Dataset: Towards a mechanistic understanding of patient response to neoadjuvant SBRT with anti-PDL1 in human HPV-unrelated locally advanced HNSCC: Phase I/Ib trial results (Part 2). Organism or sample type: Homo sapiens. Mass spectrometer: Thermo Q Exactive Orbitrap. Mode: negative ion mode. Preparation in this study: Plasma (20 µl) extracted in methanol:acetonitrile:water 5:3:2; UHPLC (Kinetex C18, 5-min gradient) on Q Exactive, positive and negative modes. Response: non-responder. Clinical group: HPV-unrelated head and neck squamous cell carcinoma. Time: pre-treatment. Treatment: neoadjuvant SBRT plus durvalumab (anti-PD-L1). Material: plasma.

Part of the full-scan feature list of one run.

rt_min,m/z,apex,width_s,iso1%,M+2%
1.44,129.017,6.4e3,12,-,-
1.44,153.867,6.2e3,13,-,-
1.44,139.039,5.9e3,19,-,-
1.44,168.077,5.7e3,9,-,-
1.44,152.034,4.4e3,4,-,-
1.45,162.933,1.2e4,35,-,-
1.45,204.980,8.1e3,4,-,-
1.45,194.056,7.5e3,19,-,-
1.45,257.925,5.1e3,12,-,-
1.45,128.009,5.0e3,5,-,-
1.45,218.959,4.8e3,5,-,-
1.45,83.049,4.4e3,4,-,-
1.45,72.992,7.2e4,54,-,-
1.45,148.918,1.0e4,22,-,-
1.45,174.946,8.7e3,30,-,-
1.45,173.056,6.1e3,9,-,-
1.45,111.038,5.6e3,15,-,-
1.45,192.964,5.6e3,4,-,-
1.45,121.941,5.0e3,13,-,-
1.46,255.087,4.6e4,3,-,-
1.46,147.920,8.0e3,4,-,-
1.46,178.948,6.1e3,12,-,-
1.46,126.038,4.6e3,7,-,-
1.46,176.983,4.5e3,5,-,-
1.47,344.999,8.0e3,10,-,-
1.48,109.014,5.9e3,15,-,-
1.48,167.056,5.9e3,14,-,-
1.48,150.946,5.1e3,7,-,-
1.48,134.046,4.9e3,4,-,-
1.48,153.055,4.5e3,3,-,-
1.48,144.019,3.7e3,6,-,-
1.49,270.812,2.3e4,57,-,-
1.49,192.927,1.8e4,29,-,-
1.49,201.112,1.6e4,11,-,-
1.49,187.006,1.2e4,16,-,-
1.49,163.839,1.0e4,15,-,-
1.49,148.948,9.2e3,29,-,-
1.49,203.092,8.0e3,21,-,-
1.49,210.925,7.8e3,39,-,-
1.49,147.055,4.8e3,13,-,-
1.50,76.986,5.7e4,35,-,-
1.50,103.002,4.3e4,43,-,-
1.50,155.001,3.9e4,54,-,-
1.50,129.029,3.5e4,54,-,-
1.50,165.055,2.5e4,7,-,-
1.50,172.957,2.2e4,39,-,-
1.50,144.011,2.1e4,2,-,-
1.50,117.029,1.7e4,43,-,-
1.50,197.807,1.7e4,8,-,-
1.50,126.018,1.4e4,54,-,-
1.50,195.810,1.2e4,19,-,-
1.50,93.027,1.0e4,50,-,-
1.50,138.889,6.7e3,13,-,-
1.50,172.141,6.6e3,27,-,-
1.50,154.050,6.5e3,16,-,-
1.50,171.076,5.6e3,6,-,-
1.50,169.122,5.3e3,13,-,-
1.50,112.026,4.2e3,7,-,-
1.50,134.071,5.2e3,7,-,-
1.53,118.927,4.3e3,5,-,-
1.54,109.998,5.3e3,4,-,-
1.54,151.014,4.9e3,7,-,-
1.55,151.039,3.3e4,9,-,-
1.55,78.917,1.1e4,54,-,-
1.55,80.915,9.8e3,53,-,-
1.55,199.804,6.3e3,12,-,-
1.55,188.904,4.8e3,2,-,-
1.55,176.983,3.9e3,5,-,-
1.56,118.965,2.5e4,22,-,-
1.56,145.051,1.5e4,11,-,-
1.56,114.038,1.5e4,39,-,-
1.56,118.013,8.7e3,46,-,-
1.56,219.077,6.0e3,4,-,-
1.56,127.995,5.4e3,4,-,-
1.56,207.105,5.4e3,14,-,-
1.56,222.976,5.0e3,3,-,-
1.56,391.021,4.9e3,5,-,-
1.56,154.086,4.6e3,7,-,-
1.57,207.946,6.9e3,14,-,-
1.57,224.938,5.2e3,12,-,-
1.57,117.044,5.0e3,11,-,-
1.58,345.000,7.4e3,10,-,-
1.58,434.724,4.3e3,4,-,-
1.59,188.985,6.4e4,6,-,-
1.59,107.925,7.4e3,31,-,-
1.59,124.998,6.5e3,10,-,-
1.60,129.018,7.1e3,8,-,-
1.60,90.970,7.1e3,18,-,-
1.60,144.029,6.3e3,41,-,-
1.60,144.065,3.9e3,4,-,-
1.61,241.217,8.5e3,46,-,-
1.62,130.065,5.2e3,9,-,-
1.63,160.976,4.7e4,47,-,-
1.63,90.018,3.9e4,43,-,-
1.63,89.924,7.9e3,44,-,-
1.63,97.028,7.6e3,46,-,-
1.63,152.938,7.4e3,20,-,-
1.63,218.006,6.5e3,4,-,-
1.63,100.003,6.5e4,55,-,-
1.63,116.034,5.9e4,37,-,-
1.63,102.018,4.8e4,52,-,-
1.63,115.989,8.2e3,51,-,-
1.63,146.937,7.2e3,34,-,-
1.63,105.029,6.1e3,8,-,-
1.63,129.017,5.1e3,5,-,-
1.63,126.934,4.8e3,3,-,-
1.63,75.027,4.8e3,12,-,-
1.64,73.015,2.3e4,42,-,-
1.64,131.035,9.4e3,7,-,-
1.64,150.001,4.9e3,11,-,-
1.65,139.039,6.8e3,7,-,-
1.65,150.946,4.9e3,8,-,-
1.65,130.094,4.6e3,7,-,-
1.65,153.055,4.5e3,6,-,-
1.66,191.107,6.6e4,3,13,-
1.66,128.958,6.3e4,9,-,-
1.66,117.018,2.6e4,41,-,-
1.66,235.097,2.5e4,3,-,-
1.66,100.963,1.1e4,7,-,-
1.66,190.099,6.6e3,2,-,-
1.66,207.105,6.4e3,3,-,-
1.66,213.112,6.1e3,5,-,-
1.66,135.066,5.0e3,4,-,-
1.67,123.007,6.1e3,14,-,-
1.67,128.009,5.3e3,10,-,-
1.67,218.959,5.0e3,9,-,-
1.67,275.930,4.3e3,5,-,-
1.68,146.960,1.2e5,22,-,-
1.68,198.839,6.5e4,51,-,-
1.68,174.991,1.9e4,51,-,-
1.68,91.002,1.8e4,36,-,-
1.68,166.923,1.0e4,8,-,-
1.68,266.834,8.3e3,32,-,-
1.68,226.965,8.2e3,12,-,-
1.68,248.960,7.6e3,5,-,-
1.68,162.055,6.7e3,19,-,-
1.68,114.988,6.6e3,6,-,-
1.68,167.056,6.4e3,4,-,-
1.68,142.040,6.2e3,8,-,-
1.68,192.964,6.0e3,11,-,-
1.68,109.014,5.5e3,7,-,-
1.68,83.049,5.4e3,5,-,-
1.68,144.073,4.7e3,5,-,-
1.68,118.028,4.6e3,7,-,-
1.68,140.070,7.2e3,23,-,-
1.68,140.001,6.5e3,18,-,-
1.68,76.011,5.2e3,14,-,-
1.68,144.065,4.8e3,3,-,-
1.69,159.978,1.2e4,39,-,-
1.69,118.931,6.0e3,4,-,-
1.70,183.925,5.0e4,43,-,-
1.70,113.988,2.0e4,15,-,-
1.70,180.972,1.5e4,6,-,-
1.70,256.959,1.4e4,8,-,-
1.70,178.942,1.4e4,12,-,-
1.70,136.931,1.3e4,11,-,-
1.70,142.995,8.7e3,7,-,-
1.70,203.990,8.6e3,17,-,-
1.70,214.948,8.1e3,12,-,-
1.70,111.038,5.8e3,6,-,-
1.71,96.019,1.9e4,53,-,-
1.71,128.045,1.3e4,45,-,-
1.71,119.946,1.3e4,8,-,-
1.71,189.974,1.2e4,9,-,-
1.71,171.001,8.0e3,7,-,-
1.72,95.024,1.7e5,53,-,-
1.72,115.919,4.8e4,37,-,-
1.72,134.046,3.9e4,3,-,-
1.72,130.086,3.8e4,2,-,-
1.72,219.077,1.1e5,2,-,-
1.72,164.071,8.0e4,2,-,-
1.72,131.070,5.7e4,3,-,-
1.72,140.045,5.6e4,45,-,-
1.72,137.034,5.0e4,54,-,-
1.72,101.034,4.9e4,46,-,-
1.72,229.108,4.1e4,3,-,-
1.72,215.092,3.9e4,3,-,-
1.72,166.061,3.3e4,12,-,-
1.72,231.937,2.5e4,3,-,-
1.72,145.061,2.2e4,2,-,-
1.72,183.066,1.9e4,2,-,-
1.73,137.023,1.8e5,2,-,-
1.73,261.041,1.6e5,1,-,-
1.73,130.065,1.5e5,2,-,-
1.73,287.044,1.3e5,1,-,-
1.73,186.113,6.8e4,1,-,-
1.73,333.040,6.5e4,1,-,-
1.73,100.932,5.6e4,2,-,-
1.73,98.034,4.6e4,45,-,-
1.73,152.045,4.1e4,45,-,-
1.73,163.039,4.0e4,1,-,-
1.73,139.050,3.6e4,15,-,-
1.73,118.925,3.4e4,24,-,-
1.73,273.134,3.3e4,4,-,-
1.73,104.024,3.2e4,12,-,-
1.73,196.025,2.5e4,2,-,-
1.73,144.922,2.3e4,5,-,-
1.73,113.059,2.3e4,12,-,-
1.73,141.054,2.3e4,5,-,-
1.73,258.143,2.2e4,3,-,-
1.73,201.077,1.9e4,2,-,-
1.74,156.102,1.8e5,1,-,-
1.74,213.113,1.7e5,2,-,-
1.74,110.035,1.7e5,15,-,-
1.74,136.050,1.6e5,45,-,-
1.74,232.059,1.5e5,1,-,-
1.74,101.059,1.4e5,17,-,-
1.74,123.055,1.4e5,10,-,-
1.74,122.035,1.4e5,53,-,-
1.74,302.660,1.4e5,1,-,-
1.74,179.056,1.3e5,1,-,-
1.74,130.040,1.3e5,17,-,-
1.74,117.927,1.3e5,50,-,-
1.74,143.107,1.2e5,20,-,-
1.74,134.035,1.2e5,16,-,-
1.74,148.050,1.1e5,4,-,-
1.74,233.067,1.0e5,1,-,-
1.74,105.044,9.8e4,7,-,-
1.74,118.040,9.3e4,3,-,-
1.74,253.108,8.9e4,1,-,-
1.74,150.066,8.6e4,10,-,-
1.74,171.138,7.5e4,20,-,-
1.74,138.066,7.4e4,9,-,-
1.74,261.134,7.2e4,3,-,-
1.74,114.018,7.1e4,58,-,-
1.74,185.081,7.1e4,3,-,-
1.74,100.039,6.4e4,41,-,-
1.74,243.123,6.4e4,4,-,-
1.74,151.039,6.2e4,3,-,-
1.74,96.959,5.7e4,1,-,-
1.74,349.167,5.5e4,1,-,-
1.74,113.023,5.4e4,3,-,-
1.74,226.067,5.1e4,1,-,-
1.74,345.155,5.1e4,1,-,-
1.74,218.997,4.6e4,1,-,-
1.74,165.055,4.6e4,4,-,-
1.74,73.039,4.4e4,40,-,-
1.74,141.091,4.2e4,3,-,-
1.74,156.066,4.2e4,3,-,-
1.74,217.107,4.2e4,2,-,-
1.74,112.039,4.1e4,11,-,-
1.74,140.985,4.0e4,44,-,-
1.74,294.812,3.9e4,8,-,-
1.74,164.045,3.9e4,9,-,-
1.74,133.039,3.8e4,3,-,-
1.74,227.092,3.7e4,3,-,-
1.74,319.663,3.6e4,1,-,-
1.74,162.066,3.6e4,5,-,-
1.74,92.973,3.4e4,14,-,-
1.74,160.051,3.4e4,4,-,-
1.74,111.055,3.2e4,3,-,-
1.74,135.055,3.2e4,10,-,-
1.74,81.044,3.1e4,3,-,-
1.74,94.028,3.0e4,14,-,-
1.74,110.023,3.0e4,58,-,-
1.74,115.005,3.0e4,9,-,-
1.74,146.035,3.0e4,10,-,-
1.74,151.050,2.8e4,7,-,-
1.74,405.155,2.8e4,1,-,-
1.74,161.046,2.5e4,2,-,-
1.74,259.119,2.4e4,3,-,-
1.74,108.055,2.4e4,10,-,-
1.74,141.066,2.2e4,3,-,-
1.74,346.993,2.2e4,19,-,-
1.74,108.044,2.1e4,2,-,-
1.74,79.029,1.9e4,54,-,-
1.74,112.014,1.7e4,14,-,-
1.74,100.022,1.6e4,46,-,-
1.74,624.339,1.8e5,1,-,-
1.74,190.948,1.7e5,1,-,-
1.74,72.008,1.0e5,60,-,-
1.74,255.233,8.8e4,41,19,-
1.74,287.612,8.6e4,1,-,-
1.74,433.208,8.3e4,1,-,-
1.74,145.086,8.0e4,5,-,-
1.74,525.270,6.0e4,1,-,-
1.74,245.139,4.9e4,7,-,-
1.74,219.123,4.7e4,2,-,-
1.74,114.933,4.2e4,59,-,-
1.74,241.108,3.9e4,3,-,-
1.74,126.055,1.8e4,5,-,-
1.74,289.166,1.8e4,3,-,-
1.75,462.177,1.7e5,1,-,-
1.75,257.139,1.5e5,4,-,-
1.75,385.169,1.5e5,1,-,-
1.75,189.112,1.3e5,3,-,-
1.75,129.091,1.1e5,19,-,-
1.75,298.807,1.0e5,55,-,-
1.75,307.086,9.5e4,1,-,-
1.75,254.994,9.2e4,1,-,-
1.75,217.017,8.1e4,1,-,-
1.75,258.171,6.3e4,2,-,-
1.75,123.044,5.4e4,1,-,-
1.75,96.055,3.1e4,10,-,-
1.75,127.075,3.0e4,10,-,-
1.75,127.039,2.8e4,12,-,-
1.75,99.007,2.7e4,18,-,-
1.75,227.041,2.5e4,2,-,-
1.75,215.009,2.4e4,19,-,-
1.75,299.150,1.9e4,6,-,-
1.75,94.970,1.6e4,4,-,-
1.75,88.011,1.5e4,14,-,-
1.75,303.668,1.8e5,1,-,-
1.75,192.082,1.1e5,2,-,-
1.75,264.626,1.1e5,1,-,-
1.75,221.094,1.0e5,1,-,-
1.75,146.960,9.6e4,3,-,-
1.75,164.926,7.0e4,4,-,-
1.75,153.091,7.0e4,2,-,-
1.75,375.145,6.3e4,2,-,-
1.75,197.081,6.3e4,3,-,-
1.75,515.286,6.1e4,2,-,-
1.75,387.185,4.8e4,1,-,-
1.75,283.119,4.5e4,3,-,-
1.75,176.071,4.4e4,1,-,-
1.75,356.175,4.3e4,1,-,-
1.75,511.256,4.0e4,1,-,-
1.75,336.159,3.5e4,1,-,-
1.75,162.019,3.3e4,1,-,-
1.75,160.953,3.2e4,7,-,-
1.75,127.112,2.9e4,4,-,-
1.75,122.023,2.8e4,19,-,-
1.75,317.161,2.8e4,2,-,-
1.75,99.044,2.7e4,14,-,-
1.75,285.134,2.5e4,6,-,-
1.75,242.943,2.5e4,10,-,-
1.75,192.927,2.4e4,11,-,-
1.75,244.155,2.3e4,4,-,-
1.75,158.955,1.8e4,11,-,-
1.75,226.017,1.6e4,2,-,-
1.76,200.129,1.2e5,2,-,-
1.76,256.628,1.2e5,2,26,-
1.76,195.065,1.1e5,3,-,-
1.76,331.176,8.0e4,2,-,-
1.76,941.137,7.8e4,1,-,-
1.76,148.039,7.2e4,3,-,-
1.76,235.973,6.2e4,15,-,-
1.76,337.142,4.4e4,2,-,-
1.76,389.161,4.1e4,1,-,-
1.77,391.176,1.8e5,2,21,-
1.77,245.049,1.7e5,2,-,-
1.77,259.155,1.1e5,2,-,-
1.77,610.360,9.2e4,1,-,-
1.77,271.155,6.9e4,4,-,-
1.77,178.965,6.7e4,2,-,-
1.77,941.238,6.0e4,2,-,-
1.77,881.678,3.0e4,2,-,-
1.77,80.963,1.9e4,2,-,-
1.77,158.977,1.4e5,14,-,-
1.77,203.128,1.1e5,2,-,-
1.77,172.993,1.1e5,4,-,-
1.77,312.128,8.7e4,2,-,-
1.77,234.975,8.7e4,6,-,-
1.77,627.375,7.1e4,2,-,-
1.77,328.162,6.8e4,2,-,-
1.77,273.171,5.9e4,4,-,-
1.77,511.291,5.6e4,2,-,-
1.77,177.967,5.5e4,18,-,-
1.77,146.922,4.8e4,5,-,-
1.77,239.128,4.5e4,3,-,-
1.77,160.938,4.4e4,5,-,-
1.77,195.138,4.3e4,2,-,-
1.77,221.957,4.3e4,6,-,-
1.77,269.140,4.2e4,6,-,-
1.77,411.185,4.0e4,3,-,-
1.77,149.936,3.9e4,38,-,-
1.77,163.951,3.0e4,38,-,-
1.77,241.057,3.0e4,2,-,-
1.77,207.941,2.9e4,14,-,-
1.77,236.971,2.8e4,7,-,-
1.77,151.075,2.5e4,3,-,-
1.77,119.060,1.9e4,9,-,-
1.77,162.933,1.8e4,3,-,-
1.77,148.918,1.7e4,2,-,-
1.77,176.949,1.6e4,2,-,-
1.77,161.063,1.6e4,3,-,-
1.77,102.018,1.5e4,7,-,-
1.78,183.102,1.4e5,4,-,-
1.78,193.090,1.3e5,2,-,-
1.78,179.071,1.2e5,2,-,-
1.78,465.249,8.2e4,2,-,-
1.78,220.960,4.4e4,6,-,-
1.78,497.275,3.9e4,2,-,-
1.78,193.926,3.9e4,9,-,-
1.78,379.140,2.9e4,2,-,-
1.78,192.928,2.9e4,3,-,-
1.78,237.077,2.3e4,5,-,-
1.78,183.066,1.9e4,5,-,-
1.78,139.075,1.9e4,7,-,-
1.78,355.029,1.5e4,3,-,-
1.78,234.109,1.5e4,2,-,-
1.79,201.113,1.6e5,3,-,-
1.79,321.147,5.8e4,2,-,-
1.79,567.318,5.1e4,3,-,-
1.79,353.032,5.1e4,3,-,-
1.79,543.208,3.5e4,2,-,-
1.79,179.107,3.5e4,2,-,-
1.79,489.271,3.0e4,2,-,-
1.79,90.932,2.0e4,4,-,-
1.79,225.076,1.9e4,3,-,-
